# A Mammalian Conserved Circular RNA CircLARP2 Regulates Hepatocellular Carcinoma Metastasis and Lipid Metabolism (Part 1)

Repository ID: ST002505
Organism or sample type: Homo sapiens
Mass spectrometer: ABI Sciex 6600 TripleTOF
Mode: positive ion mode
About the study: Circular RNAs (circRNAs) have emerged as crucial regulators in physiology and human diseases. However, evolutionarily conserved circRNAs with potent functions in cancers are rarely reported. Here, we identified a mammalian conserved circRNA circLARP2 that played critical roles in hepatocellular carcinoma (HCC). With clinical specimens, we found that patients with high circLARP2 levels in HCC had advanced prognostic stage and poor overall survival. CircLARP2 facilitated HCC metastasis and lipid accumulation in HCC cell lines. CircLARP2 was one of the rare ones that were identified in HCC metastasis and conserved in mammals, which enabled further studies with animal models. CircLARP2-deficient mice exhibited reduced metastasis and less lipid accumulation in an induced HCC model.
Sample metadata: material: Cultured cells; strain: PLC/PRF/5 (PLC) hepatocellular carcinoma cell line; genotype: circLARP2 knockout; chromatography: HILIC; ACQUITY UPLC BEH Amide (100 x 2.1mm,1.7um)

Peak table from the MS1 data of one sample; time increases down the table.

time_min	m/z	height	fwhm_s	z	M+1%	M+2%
8.38	699.5395	3.9e6	7	-	-	-
8.38	715.5080	2.0e6	7	-	-	-
8.40	802.5331	7.5e6	10	-	-	-
8.40	762.5414	7.2e6	9	1	52	-
8.40	820.5050	4.6e6	10	1	42	20
8.40	1265.7306	1.9e6	5	-	-	-
8.41	768.4918	8.2e6	8	1	47	-
8.41	784.5135	4.2e6	8	1	70	-
8.41	734.5484	2.3e6	5	-	-	-
8.42	549.4865	1.2e7	18	1	34	-
8.42	716.5198	7.0e6	17	1	43	-
8.42	708.5531	5.3e6	12	-	-	-
8.42	750.5645	2.3e6	4	-	-	-
8.44	1482.0454	4.0e6	5	1	80	-
8.44	764.5793	2.8e6	5	-	-	-
8.44	521.4554	2.5e6	8	-	-	-
8.45	814.5058	6.6e6	6	1	42	20
8.45	786.4767	4.9e6	8	1	79	40
8.45	662.4737	4.7e6	8	1	48	-
8.45	666.4317	3.3e6	7	1	38	-
8.45	769.4508	2.3e6	8	1	67	-
8.47	810.5257	6.3e6	10	1	59	-
8.48	587.5023	3.9e6	8	1	45	-
8.48	650.4372	3.9e6	7	-	-	-
8.48	1366.4528	2.6e6	7	1	57	-
8.48	1538.0978	2.4e6	9	1	108	-
8.48	1519.0961	1.8e6	5	-	-	-
8.50	742.5359	9.6e6	14	1	51	-
8.50	788.5567	7.9e6	10	1	53	-
8.50	1441.0687	5.3e6	7	1	99	44
8.50	736.5826	4.6e6	8	1	53	-
8.50	652.4665	4.0e6	8	-	-	-
8.50	736.5465	3.0e6	7	1	47	-
8.50	906.6003	2.8e6	9	1	73	-
8.50	773.5096	2.6e6	8	1	38	-
8.51	1378.1091	9.8e6	4	1	70	28
8.51	1419.0874	8.8e6	6	1	85	34
8.51	1400.0916	6.6e6	5	1	79	31
8.51	671.5471	4.0e6	7	1	55	-
8.51	712.4885	1.9e6	9	-	-	-
8.52	1445.1048	4.2e6	6	1	102	-
8.52	1486.0819	3.4e6	7	1	96	62
8.52	1467.0811	2.8e6	5	1	114	66
8.54	662.5100	1.2e7	8	1	35	-
8.54	653.4700	2.1e6	6	-	-	-
8.55	721.5834	9.4e6	7	1	52	-
8.55	836.5400	5.3e6	9	1	61	-
8.55	1423.0539	3.2e6	6	-	-	-
8.55	518.4918	2.8e6	8	-	-	-
8.55	698.5549	2.5e6	8	-	-	-
8.55	880.5838	2.0e6	8	-	-	-
8.57	680.5439	3.9e6	7	1	52	-
8.57	1512.0943	2.9e6	6	-	-	-
8.58	778.5335	2.4e7	21	1	52	-
8.58	764.5560	1.6e7	8	1	57	30
8.58	613.5174	1.3e7	7	1	33	-
8.58	759.5614	1.3e7	7	-	-	-
8.58	760.5112	9.2e6	21	1	51	-
8.58	856.5829	8.1e6	12	1	49	-
8.58	848.6073	3.7e6	7	1	64	-
8.58	794.5091	3.1e6	8	-	-	-
8.58	506.4923	2.6e6	7	-	-	-
8.58	1422.0512	2.2e6	8	-	-	-
8.59	714.5028	1.9e7	8	1	41	-
8.59	788.5200	1.8e7	8	1	43	-
8.59	547.4708	6.8e6	10	1	49	-
8.59	1103.6792	5.1e6	6	1	56	-
8.59	870.5891	3.8e6	6	1	36	-
8.59	647.5021	3.7e6	8	1	38	-
8.59	782.4916	2.7e6	8	-	-	-
8.59	1209.7446	2.6e6	8	1	85	-
8.59	710.4715	2.4e6	7	-	-	-
8.59	903.5748	2.3e6	9	-	-	-
8.59	1081.6967	2.3e6	6	1	83	-
8.59	930.6042	1.9e6	11	-	-	-
8.61	1227.7543	2.0e7	8	-	-	-
8.61	688.4892	1.7e7	9	-	-	-
8.61	269.2104	2.0e6	185	-	-	-
8.61	886.5500	2.0e6	10	-	-	-
8.62	1472.0637	2.9e6	8	1	72	-
8.62	1006.6646	2.7e6	8	1	45	-
8.64	908.5320	2.1e6	7	-	-	-
8.64	251.1999	2.0e6	54	-	-	-
8.65	1228.7580	1.4e7	9	1	41	11
8.65	762.5621	4.1e6	9	1	46	-
8.65	1024.6744	2.7e6	8	1	52	-
8.65	1265.7099	2.6e6	8	-	-	-
8.65	264.2678	2.3e6	8	-	-	-
8.65	1560.0950	2.2e6	5	1	95	-
8.65	747.5995	2.1e6	8	-	-	-
8.66	810.6017	1.1e7	7	1	55	20
8.66	884.5320	2.7e6	7	-	-	-
8.66	840.5483	2.7e6	8	1	72	-
8.66	870.5213	1.9e6	9	-	-	-
8.66	795.5690	1.9e6	5	-	-	-
8.68	878.5729	4.3e6	13	-	-	-
8.68	1062.6519	3.8e6	6	1	57	-
8.68	1536.0945	3.2e6	12	-	-	-
8.68	1040.6705	3.0e6	6	1	61	-
8.68	1511.0806	2.0e6	19	-	-	-
8.69	738.5053	3.0e7	6	1	52	-
8.69	1340.8953	1.8e7	6	2	140	-
8.69	703.5730	1.4e7	11	-	-	-
8.69	597.4863	8.6e6	6	1	43	-
8.69	736.5832	7.5e6	6	1	33	-
8.69	861.5464	4.7e6	10	-	-	-
8.69	786.5276	4.6e6	23	1	61	-
8.69	894.6000	3.3e6	8	-	-	-
8.69	1022.6596	2.3e6	4	-	-	-
8.70	688.5255	1.5e7	19	1	39	-
8.70	883.5279	4.1e6	9	-	-	-
8.70	686.5077	4.0e6	7	1	46	-
8.73	715.5732	1.9e7	7	1	50	12
8.73	704.5743	5.3e6	13	-	-	-
8.73	836.6156	3.2e6	8	1	66	-
8.73	1498.0793	2.9e6	8	1	73	-
8.73	536.5027	2.5e6	6	-	-	-
8.73	1496.0641	2.0e6	6	1	98	-
8.74	828.5494	1.7e7	9	1	51	64
8.74	1436.0655	6.9e6	6	1	75	43
8.74	1474.0829	6.8e6	8	1	68	49
8.74	650.4380	6.5e6	7	1	33	-
8.74	313.2729	6.0e6	17	-	-	-
8.74	738.5419	5.6e6	9	1	52	-
8.74	764.5197	5.5e6	7	-	-	-
8.74	1524.0973	5.2e6	5	1	85	86
8.74	666.4326	4.9e6	7	1	56	-
8.74	794.5889	4.9e6	7	1	43	-
8.74	752.5571	4.8e6	7	1	43	-
8.74	846.5220	3.8e6	11	-	-	-
8.74	1448.0649	3.6e6	7	1	121	51
8.74	1537.1008	3.0e6	12	-	-	-
8.74	1458.0463	3.0e6	2	1	66	-
8.74	844.5232	3.0e6	10	1	43	-
8.74	822.5252	2.8e6	10	-	-	-
8.74	1562.1080	2.0e6	12	1	78	-
8.77	589.5178	9.9e6	10	-	-	-
8.77	720.4962	3.5e6	7	1	60	-
8.79	741.5517	1.1e7	7	1	38	-
8.79	651.5331	6.0e6	10	1	44	-
8.81	613.5175	2.1e7	7	1	42	8
8.81	584.5597	1.1e7	6	1	44	-
8.81	777.5594	9.9e6	7	1	62	-
8.81	904.5884	5.5e6	13	-	-	-
8.81	816.6455	4.9e6	6	1	44	-
8.81	590.5213	4.6e6	10	-	-	-
8.81	890.5717	3.9e6	6	1	59	-
8.81	873.5456	3.8e6	7	1	39	-
8.81	822.5838	2.8e6	10	1	33	-
8.81	750.5063	2.2e6	6	-	-	-
8.81	849.5478	1.9e6	6	-	-	-
8.83	1103.6578	5.6e6	7	1	77	36
8.83	882.5984	4.8e6	5	1	59	-
8.83	790.5325	4.2e6	6	-	-	-
8.83	895.5290	3.2e6	6	1	63	-
8.83	909.5440	3.1e6	12	1	47	-
8.83	850.5939	3.0e6	6	1	58	-
8.83	932.6195	2.4e6	13	-	-	-
8.84	1047.6925	1.1e7	5	1	65	16
8.84	712.5247	9.3e6	7	1	45	-
8.84	1110.7600	8.6e6	6	1	65	34
8.84	1406.8097	4.1e6	8	1	61	-
8.84	838.5920	2.1e6	6	-	-	-
8.84	808.5044	1.8e6	9	-	-	-
8.85	1065.7017	3.0e7	7	1	63	23
8.85	691.5443	2.2e7	18	-	-	-
8.85	639.5332	6.7e6	8	1	53	-
8.87	1384.8284	6.3e6	7	-	-	-
8.87	1463.0818	2.6e6	11	-	-	-
8.87	1386.8350	2.3e6	8	-	-	-
8.88	573.4865	6.0e6	11	-	-	-
8.88	752.5791	3.1e6	8	1	55	-
8.88	747.5160	2.0e6	14	-	-	-
8.89	526.5180	3.2e6	8	1	43	-
8.91	714.5048	1.4e7	9	1	48	-
8.91	692.5481	5.0e6	16	-	-	-
8.91	1385.8312	4.1e6	7	-	-	-
8.91	820.6069	3.6e6	10	1	58	-
8.91	611.5386	3.3e6	7	1	61	-
8.91	838.6297	3.1e6	7	1	55	-
8.91	736.4862	2.3e6	5	-	-	-
8.92	766.5320	2.4e7	14	1	42	-
8.92	804.5496	1.4e7	14	1	49	-
8.92	856.5835	1.2e7	6	1	54	-
8.92	740.5569	1.2e7	15	-	-	-
8.92	860.6063	5.8e6	10	1	62	-
8.92	878.6176	5.2e6	6	1	53	-
8.92	748.5114	4.8e6	13	1	40	-
8.92	862.6228	4.6e6	14	-	-	-
8.92	536.5023	4.1e6	7	1	39	-
8.92	563.5019	4.0e6	12	1	36	-
8.92	1462.0824	2.8e6	11	-	-	-
8.92	1501.1004	2.6e6	18	-	-	-
8.92	574.4903	2.1e6	10	-	-	-
8.93	264.2679	1.3e7	8	1	19	-
8.93	900.6012	5.5e6	6	1	65	-
8.93	282.2783	3.6e6	18	1	24	-
8.93	635.5013	2.0e6	6	-	-	-
8.95	520.5077	3.1e7	8	1	39	8
8.95	814.5726	1.0e7	10	1	49	-
8.95	1062.6312	6.3e6	6	1	68	25
8.95	760.4836	5.0e6	5	-	-	-
8.95	1069.7338	4.7e6	7	1	49	-
8.95	662.4482	4.1e6	8	-	-	-
8.95	663.4519	4.1e6	8	1	37	-
8.95	682.5596	3.0e6	9	1	55	-
8.95	799.5922	3.0e6	8	1	67	-
8.95	818.6587	2.3e6	10	1	70	-
8.95	742.5673	2.3e6	11	-	-	-
8.97	777.6096	2.9e7	7	1	47	11
8.97	597.4863	1.8e7	8	1	38	-
8.97	844.6157	6.0e6	10	1	48	-
8.97	734.5678	5.6e6	13	-	-	-
8.97	1210.8110	3.8e6	7	1	77	33
8.97	502.4972	3.3e6	9	-	-	-
8.97	1181.7480	2.8e6	5	1	62	-
8.97	1500.0952	2.7e6	22	-	-	-
8.97	538.5182	2.5e6	5	-	-	-
8.97	721.4586	2.2e6	5	1	51	-
8.98	776.5195	6.2e6	7	1	44	-
8.98	1238.8418	5.1e6	5	1	63	-
8.98	793.5787	3.6e6	8	-	-	-
8.98	722.5680	3.5e6	9	-	-	-
8.98	884.6042	3.2e6	8	-	-	-
8.98	863.6268	2.4e6	12	-	-	-
8.99	791.5386	1.9e6	12	-	-	-
9.00	735.5708	2.9e6	15	-	-	-
9.00	816.5477	2.6e6	8	1	55	-
9.02	714.5413	2.2e7	11	1	54	-
9.02	691.5737	1.6e7	7	1	50	13
9.02	752.5185	1.3e7	6	1	51	-
9.02	708.5401	1.2e7	6	1	38	-
9.02	668.5446	1.1e7	4	1	40	-
9.02	797.5279	5.0e6	7	1	62	-
9.02	811.6017	2.5e6	5	-	-	-
9.02	834.5222	1.9e6	10	-	-	-
9.03	716.5561	3.0e7	13	1	46	-
9.03	636.4944	1.3e7	7	1	37	-
9.03	820.5803	1.2e7	8	1	59	52
9.03	858.5983	9.3e6	8	1	53	-
9.03	624.5062	8.4e6	9	-	-	-
9.03	686.5547	5.6e6	5	1	41	-
9.03	883.5286	4.7e6	5	1	55	-
9.03	775.5452	4.1e6	9	-	-	-
9.03	760.5843	4.1e6	19	1	58	-
9.03	506.4923	3.8e6	5	1	41	-
9.03	728.5186	3.7e6	6	-	-	-
9.03	786.5009	3.5e6	4	-	-	-
9.03	774.5262	2.5e6	5	-	-	-
9.04	844.5799	8.1e6	6	1	64	-
9.04	817.5915	4.0e6	8	-	-	-
9.05	736.5838	1.1e7	8	1	40	-
9.05	878.5723	1.1e7	6	-	-	-
9.05	861.5464	9.3e6	5	-	-	-
9.05	906.6027	4.2e6	7	1	58	-
9.05	933.5442	2.5e6	3	-	-	-
9.07	844.5250	5.7e6	6	-	-	-
9.07	1536.0984	5.7e6	5	1	93	-
9.07	746.5123	4.8e6	15	-	-	-
9.07	556.5286	3.6e6	6	1	43	-
9.07	718.5683	2.5e6	4	-	-	-
9.08	623.5025	1.8e7	7	-	-	-
9.08	928.5871	1.3e7	5	-	-	-
9.08	1550.1136	1.3e7	5	1	93	42
9.08	702.5416	8.2e6	10	-	-	-
9.08	534.4872	2.6e6	5	-	-	-
9.09	750.5630	1.9e7	7	1	44	-
9.09	1570.1153	1.4e7	4	1	84	61
9.09	911.5618	1.2e7	5	-	-	-
9.09	1562.1131	1.0e7	7	1	112	75
9.09	904.5902	9.5e6	9	-	-	-
9.09	1588.1302	6.3e6	8	1	123	-
9.09	887.5606	5.9e6	9	-	-	-
9.11	802.5723	1.0e7	10	1	66	-
9.11	1532.1186	6.4e6	3	-	-	-
9.11	1577.1320	3.6e6	5	-	-	-
9.12	1467.1218	1.3e7	6	1	113	70
9.12	1459.1174	1.2e7	8	1	99	42
9.12	1447.1168	7.4e6	5	1	119	-
9.12	908.6137	5.2e6	6	-	-	-
9.12	689.5282	4.9e6	6	-	-	-
9.13	226.1196	6.6e6	11	-	-	-
9.13	1590.1312	4.9e6	6	-	-	-
9.15	1638.1460	1.2e7	6	1	112	66
9.15	1428.1226	8.8e6	6	1	94	-
9.15	1485.1318	8.6e6	10	1	74	-
9.15	836.5943	6.7e6	10	-	-	-
9.15	752.5574	6.4e6	6	-	-	-
9.15	1474.1368	5.3e6	4	-	-	-
9.16	1512.0945	2.7e7	5	1	90	-
9.16	685.5626	2.5e7	7	1	64	-
9.16	676.5264	1.5e7	6	1	43	-
9.16	1433.0951	4.3e6	9	-	-	-
9.16	1665.1647	4.0e6	7	-	-	-
9.18	1470.0842	6.2e6	5	1	86	-
9.19	778.5716	2.0e7	9	-	-	-
9.20	1416.0763	6.7e6	5	-	-	-
9.20	369.3509	5.8e6	9	-	-	-
9.20	502.4972	4.0e6	7	-	-	-
9.21	217.9819	4.1e6	14	-	-	-
9.23	521.5106	1.1e7	8	-	-	-
9.23	1424.0657	3.8e6	3	-	-	-
9.24	844.6120	2.7e7	8	-	-	-
9.24	779.5756	1.1e7	10	-	-	-
9.24	264.2681	1.0e7	7	-	-	-
9.24	721.5836	7.8e6	6	-	-	-
9.24	740.5204	7.0e6	9	-	-	-
9.24	1450.0806	6.5e6	6	-	-	-
9.24	720.5432	5.5e6	8	-	-	-
9.25	854.5682	1.1e7	6	-	-	-
9.25	1496.1004	7.0e6	5	1	87	-
9.25	744.4921	4.2e6	4	-	-	-
9.27	1488.0944	1.0e7	7	1	104	-
9.27	795.5701	4.8e6	6	-	-	-
9.28	1564.1296	1.9e7	6	1	107	59
9.29	520.5079	2.8e7	7	-	-	-
9.29	804.5865	1.9e7	4	1	42	-
9.29	702.5404	1.4e7	6	-	-	-
9.29	845.6153	1.3e7	7	1	27	-
9.29	740.5571	1.2e7	5	1	46	-
9.29	772.5742	1.2e7	15	-	-	-
9.29	584.5609	9.1e6	6	-	-	-
9.29	864.6125	8.7e6	4	1	63	-
9.29	615.5326	8.4e6	8	1	54	-
9.29	752.5194	6.1e6	6	-	-	-
9.29	715.5451	5.3e6	9	-	-	-
9.29	1503.1172	5.0e6	3	-	-	-
9.30	690.5396	1.6e7	7	-	-	-
9.30	1476.0955	7.3e6	9	1	78	-
9.30	752.5583	6.8e6	4	-	-	-
9.31	678.5404	2.4e7	6	1	44	-
9.31	1498.1186	1.8e7	6	1	77	40
9.31	863.5608	1.2e7	8	-	-	-
9.31	1569.0914	6.4e6	4	1	82	-
9.32	1502.1161	6.1e6	7	-	-	-
9.34	1468.1096	2.4e7	7	-	-	-
9.34	880.5873	1.3e7	9	1	55	-
9.34	691.5466	1.0e7	6	-	-	-
9.37	864.5645	6.2e6	6	-	-	-
9.37	1621.1149	8.5e6	6	-	-	-
9.37	932.6189	7.7e6	7	-	-	-
9.37	1462.1334	7.2e6	12	-	-	-
9.38	1619.1063	1.5e7	7	-	-	-
9.40	906.5948	9.4e6	7	-	-	-
9.40	1469.1123	6.1e6	9	-	-	-
9.40	1620.1099	1.5e7	7	-	-	-
9.40	341.3042	7.2e6	6	-	-	-
9.41	217.9752	5.6e6	4	-	-	-
9.41	717.5617	5.3e6	3	-	-	-
9.41	630.5411	5.2e6	6	-	-	-
9.42	653.5497	1.4e7	5	1	44	-
9.43	1494.1254	1.3e7	10	-	-	-
9.43	794.5933	1.2e7	7	-	-	-
9.43	536.1644	5.4e6	4	-	-	-
9.43	492.4764	1.2e7	6	-	-	-
9.43	1496.0670	1.2e7	5	1	103	-
9.43	1564.1305	8.1e6	6	1	84	-
9.43	1524.1295	8.1e6	6	-	-	-
9.44	718.5362	4.6e6	5	-	-	-
9.45	859.6018	3.7e6	7	-	-	-
9.46	866.6239	6.8e6	5	-	-	-
9.47	1523.0847	1.5e7	5	-	-	-
9.47	1544.1422	5.5e6	5	-	-	-
9.48	1591.1463	5.5e6	5	-	-	-
9.49	822.5921	4.5e6	3	-	-	-
9.51	1480.0706	9.7e6	4	1	135	-
9.51	1520.1459	5.5e6	5	-	-	-
9.51	364.2599	4.7e6	3	-	-	-
9.52	704.5547	1.9e7	19	1	48	-
9.52	1548.0997	1.9e7	3	-	-	-
9.52	581.4916	9.6e6	6	1	45	-
9.52	778.5731	7.7e6	12	1	55	-
9.52	1468.1111	5.7e6	4	-	-	-
9.53	820.5818	1.9e7	9	1	57	-
9.53	766.5953	1.2e7	4	-	-	-
9.53	754.5723	1.1e7	6	1	75	-
9.53	1454.0549	6.6e6	6	1	122	-
9.53	217.9750	5.7e6	18	-	-	-
9.53	359.2569	4.6e6	3	-	-	-
9.53	889.5780	3.6e6	5	-	-	-
9.55	714.5415	1.4e7	6	-	-	-
9.56	715.5449	1.0e7	5	-	-	-
9.56	1593.1623	6.3e6	17	-	-	-
9.56	906.6025	4.9e6	7	-	-	-
9.57	813.5498	6.6e6	8	-	-	-
9.57	1599.1465	5.6e6	5	-	-	-
9.57	664.4894	5.2e6	5	-	-	-
9.59	1452.0976	1.4e7	5	1	91	-
9.60	1580.1401	1.2e7	4	1	90	69
9.60	1592.1597	6.7e6	19	-	-	-
9.60	631.5554	4.3e6	7	-	-	-
9.60	466.5336	4.0e6	6	-	-	-
9.60	731.5758	3.6e6	6	-	-	-
9.61	748.5258	2.5e7	8	1	48	22
9.61	1478.1142	2.4e7	7	1	96	43
9.61	518.4922	2.2e7	6	1	34	-
9.61	1437.1342	1.4e7	3	1	69	26
9.61	717.5892	1.3e7	7	1	53	-
9.61	780.5884	1.2e7	14	-	-	-
9.61	812.5453	9.7e6	11	-	-	-
